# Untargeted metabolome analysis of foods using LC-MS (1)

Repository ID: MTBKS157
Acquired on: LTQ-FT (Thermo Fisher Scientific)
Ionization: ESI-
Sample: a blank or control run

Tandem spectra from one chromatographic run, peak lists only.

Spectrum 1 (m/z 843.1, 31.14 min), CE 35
505.7  141 / 736.7  121 / 742.4  161 / 746.9  999 / 758.0  349 /
770.5  92 / 796.7  377 / 804.7  636 / 808.1  112 / 824.8  174

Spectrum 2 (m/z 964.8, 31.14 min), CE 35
883.0  155 / 923.5  620 / 935.8  534 / 941.2  999 / 946.3  131

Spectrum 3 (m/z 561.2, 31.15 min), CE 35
346.9  189 / 418.8  170 / 497.1  136 / 498.6  142 / 515.0  602 /
517.0  166 / 517.7  112 / 525.8  131 / 531.0  182 / 551.9  999

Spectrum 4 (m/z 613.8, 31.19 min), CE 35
509.7  134 / 543.9  246 / 546.2  271 / 566.8  619 / 567.8  783 /
576.0  310 / 583.0  501 / 595.1  999 / 596.7  417 / 613.5  162

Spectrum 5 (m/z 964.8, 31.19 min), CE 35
919.6  159 / 933.1  920 / 946.3  999 / 947.1  503 / 947.7  680

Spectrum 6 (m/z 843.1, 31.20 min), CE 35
771.5  565 / 798.6  241 / 805.0  999 / 825.2  844 / 833.7  219 /
834.5  566

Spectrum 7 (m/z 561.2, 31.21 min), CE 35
318.8  361 / 497.2  626 / 514.9  294 / 538.0  328 / 548.1  999

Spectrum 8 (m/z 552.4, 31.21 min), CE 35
466.9  216 / 478.9  415 / 506.1  590 / 507.1  668 / 520.8  328 /
529.3  558 / 533.9  215 / 534.8  391 / 537.8  256 / 542.8  999

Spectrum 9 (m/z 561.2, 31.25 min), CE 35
415.2  426 / 489.8  277 / 515.0  304 / 515.9  526 / 523.7  268 /
532.6  317 / 534.4  785 / 538.0  500 / 543.1  516 / 551.9  999

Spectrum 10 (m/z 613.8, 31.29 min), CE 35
468.0  180 / 517.3  76 / 523.9  252 / 525.7  123 / 541.3  395 /
545.7  231 / 566.8  191 / 571.1  166 / 584.6  999 / 604.8  340

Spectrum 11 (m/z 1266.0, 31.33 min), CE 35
470.2  410 / 1006.0  772 / 1106.0  999 / 1205.8  97

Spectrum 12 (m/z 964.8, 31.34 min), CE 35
779.1  372 / 852.8  218 / 864.5  478 / 900.8  203 / 942.0  999 /
947.1  284
